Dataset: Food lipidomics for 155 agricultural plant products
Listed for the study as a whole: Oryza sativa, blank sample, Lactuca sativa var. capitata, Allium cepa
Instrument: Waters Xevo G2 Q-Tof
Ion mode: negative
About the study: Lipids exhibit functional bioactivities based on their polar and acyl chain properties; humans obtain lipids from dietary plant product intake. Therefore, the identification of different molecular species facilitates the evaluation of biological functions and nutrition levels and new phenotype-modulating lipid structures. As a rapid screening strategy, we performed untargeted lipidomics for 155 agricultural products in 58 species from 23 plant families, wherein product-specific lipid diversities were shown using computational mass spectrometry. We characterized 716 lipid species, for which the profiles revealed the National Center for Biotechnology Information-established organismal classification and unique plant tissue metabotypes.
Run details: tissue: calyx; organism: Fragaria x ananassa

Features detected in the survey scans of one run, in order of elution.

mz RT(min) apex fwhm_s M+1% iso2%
543.471 6.19 4.7e2 5 - -
678.635 6.19 1.1e2 3 - -
533.492 6.19 4.6e2 4 33 -
555.409 6.19 4.6e2 3 - -
531.441 6.19 3.6e2 2 - -
902.680 6.19 2.2e2 4 - -
715.630 6.19 2.0e2 1 - -
744.608 6.19 1.8e2 3 - -
134.895 6.19 1.5e2 3 - -
744.633 6.20 2.8e2 6 - -
838.616 6.20 2.1e2 5 - -
716.609 6.20 1.6e2 2 - -
813.640 6.20 1.2e2 2 - -
771.646 6.20 3.4e2 2 - -
556.402 6.20 1.2e2 3 - -
763.602 6.20 2.7e2 3 - -
873.682 6.20 2.2e2 3 - -
159.978 6.20 1.7e2 2 - -
878.678 6.20 1.5e2 3 - -
505.461 6.21 6.8e2 6 - -
741.631 6.21 4.6e2 4 - -
669.441 6.21 4.4e2 1 - -
697.474 6.21 4.3e2 4 - -
937.534 6.21 4.2e2 3 80 -
257.817 6.21 3.0e2 2 - -
742.643 6.21 2.6e2 2 - -
1041.765 6.21 2.4e2 1 - -
692.434 6.21 1.8e2 2 - -
1439.917 6.21 1.8e2 3 - -
515.442 6.21 6.8e2 3 30 -
697.482 6.21 4.7e2 4 - -
199.802 6.21 2.3e2 1 - -
763.588 6.22 3.5e2 3 - -
744.618 6.22 2.8e2 2 - -
899.685 6.22 2.6e2 1 - -
694.442 6.22 2.3e2 3 - -
807.599 6.22 4.4e2 1 - -
672.479 6.22 3.2e2 3 - -
811.609 6.22 1.8e2 3 - -
688.423 6.22 1.1e2 2 - -
786.594 6.23 2.6e2 3 - -
1107.781 6.23 2.3e2 3 - -
130.041 6.23 1.3e2 2 - -
124.054 6.23 1.2e2 3 - -
142.884 6.23 5.1e2 2 - -
754.651 6.23 3.3e2 3 - -
134.034 6.23 2.1e2 3 - -
146.881 6.23 1.4e2 4 - -
299.200 6.23 4.3e2 7 - -
691.432 6.24 5.3e2 12 - -
796.636 6.24 3.4e2 3 46 -
449.440 6.24 1.1e2 1 - -
687.419 6.24 1.6e2 2 - -
111.008 6.24 1.2e2 4 - -
1108.775 6.24 1.2e2 2 - -
954.523 6.24 1.1e2 2 - -
795.621 6.25 6.5e2 3 - -
749.625 6.25 5.0e2 2 - -
877.638 6.25 4.2e2 2 - -
687.432 6.25 1.8e2 2 - -
1031.757 6.25 6.8e2 5 - -
671.466 6.26 5.5e2 9 - -
692.431 6.26 3.1e2 3 - -
631.567 6.26 2.6e2 2 - -
531.449 6.26 2.1e2 2 - -
137.027 6.26 1.1e2 3 - -
811.624 6.26 3.2e2 2 - -
750.629 6.26 3.2e2 2 - -
786.614 6.26 1.6e2 2 - -
669.445 6.26 5.8e2 2 - -
938.532 6.26 2.8e2 3 - -
1464.920 6.26 2.2e2 2 - -
199.802 6.27 6.6e2 2 - -
749.612 6.27 5.6e2 2 - -
560.472 6.27 3.8e2 3 - -
831.646 6.27 1.8e2 4 - -
136.054 6.28 2.0e2 2 - -
187.941 6.28 1.8e2 9 - -
693.451 6.28 4.2e2 7 - -
697.475 6.28 3.9e2 11 - -
785.605 6.28 3.3e2 2 - -
635.553 6.28 1.8e2 8 - -
887.689 6.28 3.6e2 3 - -
694.454 6.28 3.0e2 2 - -
1444.902 6.28 2.6e2 5 - -
541.457 6.28 2.2e2 2 - -
499.410 6.28 1.9e2 4 - -
1464.881 6.28 1.4e2 4 - -
619.559 6.29 5.0e2 3 - -
938.551 6.29 2.0e2 7 - -
509.494 6.29 1.3e2 4 - -
612.301 6.30 5.4e2 5 - -
477.468 6.30 3.8e2 6 - -
199.807 6.31 3.7e2 9 - -
877.655 6.31 3.4e2 3 - -
801.592 6.31 3.0e2 6 - -
599.384 6.31 1.8e2 5 - -
137.005 6.31 1.7e2 5 - -
841.643 6.31 1.2e2 6 - -
1047.728 6.32 5.4e2 6 - -
670.455 6.32 4.2e2 7 - -
221.840 6.32 3.4e2 8 - -
478.473 6.32 2.4e2 3 - -
107.024 6.32 1.2e2 3 - -
1049.735 6.33 4.5e2 5 - -
829.630 6.33 2.4e2 7 - -
1292.136 6.33 1.8e2 5 - -
803.592 6.35 4.1e2 6 - -
219.843 6.35 2.9e2 4 - -
1075.735 6.37 6.2e2 4 - -
106.040 6.37 2.0e2 5 - -
505.466 6.38 2.2e2 6 - -
142.883 6.38 2.0e2 7 - -
583.490 6.40 2.5e2 6 - -
692.436 6.40 1.8e2 2 - -
111.010 6.40 1.7e2 4 - -
195.809 6.40 3.9e2 7 - -
1084.791 6.40 3.2e2 3 - -
1076.754 6.40 1.8e2 2 - -
828.628 6.41 3.1e2 2 - -
123.057 6.41 1.3e2 4 - -
591.454 6.42 5.7e2 7 42 -
322.711 6.42 3.3e2 4 - -
299.193 6.42 2.7e2 7 - -
874.691 6.42 1.8e2 3 - -
669.446 6.43 4.8e2 7 - -
1083.768 6.43 4.7e2 4 - -
1005.763 6.44 5.3e2 6 59 -
559.472 6.44 5.3e2 12 - -
699.491 6.44 4.5e2 3 - -
1442.908 6.44 3.0e2 6 - -
738.651 6.44 2.6e2 4 - -
101.933 6.44 2.3e2 4 - -
671.467 6.46 3.5e2 3 - -
1111.975 6.47 2.2e2 4 - -
142.881 6.48 3.0e2 7 - -
1419.888 6.49 2.1e2 5 - -
432.625 6.49 1.1e2 5 - -
324.714 6.52 3.6e2 3 - -
869.630 6.52 2.6e2 6 - -
906.700 6.52 1.9e2 5 - -
1466.915 6.52 1.9e2 6 - -
125.033 6.52 1.5e2 4 - -
695.468 6.53 4.0e2 5 - -
1417.916 6.53 3.2e2 9 - -
894.643 6.53 2.0e2 3 - -
547.510 6.53 1.2e2 2 - -
869.560 6.54 2.2e2 1 - -
616.523 6.54 2.9e2 3 - -
1032.791 6.55 3.5e2 5 - -
905.673 6.55 2.3e2 1 - -
1467.909 6.55 1.1e2 2 - -
197.808 6.55 5.7e2 20 - -
693.449 6.55 5.4e2 7 - -
697.487 6.55 4.0e2 6 - -
777.654 6.55 3.8e2 2 - -
221.847 6.55 3.6e2 5 - -
671.467 6.55 3.6e2 1 - -
134.034 6.55 3.3e2 3 - -
1032.775 6.55 2.9e2 3 - -
937.538 6.55 1.7e2 7 - -
137.006 6.55 1.6e2 3 - -
144.879 6.56 3.8e2 7 - -
670.464 6.56 2.5e2 6 - -
599.507 6.56 2.0e2 2 - -
691.447 6.56 2.0e2 4 - -
692.443 6.56 2.0e2 2 - -
694.442 6.56 2.0e2 4 - -
623.484 6.56 1.7e2 3 - -
299.198 6.56 5.6e2 3 - -
1009.788 6.56 2.5e2 4 - -
1031.767 6.57 4.8e2 4 - -
320.718 6.58 2.4e2 7 - -
451.445 6.58 1.2e2 4 - -
699.502 6.59 2.9e2 5 - -
651.484 6.59 2.6e2 6 - -
546.426 6.60 3.8e2 3 - -
763.606 6.60 3.2e2 5 - -
764.617 6.61 4.8e2 4 - -
121.039 6.61 4.6e2 3 - -
146.877 6.61 1.5e2 4 - -
527.445 6.63 2.7e2 6 - -
1060.804 6.63 1.5e2 4 - -
1057.793 6.64 6.8e2 5 58 -
905.702 6.65 6.9e2 3 49 -
159.975 6.65 3.5e2 3 - -
765.613 6.65 2.7e2 4 - -
320.714 6.65 2.5e2 3 - -
142.884 6.65 1.9e2 5 - -
1058.821 6.66 2.9e2 5 - -
546.491 6.66 1.9e2 2 - -
136.051 6.66 1.8e2 7 - -
318.714 6.66 1.3e2 2 - -
137.007 6.66 1.2e2 3 - -
579.539 6.66 5.2e2 3 - -
123.057 6.66 1.9e2 5 - -
112.040 6.66 1.2e2 3 - -
101.934 6.67 3.1e2 1 - -
133.014 6.67 2.7e2 5 - -
124.048 6.67 1.8e2 1 - -
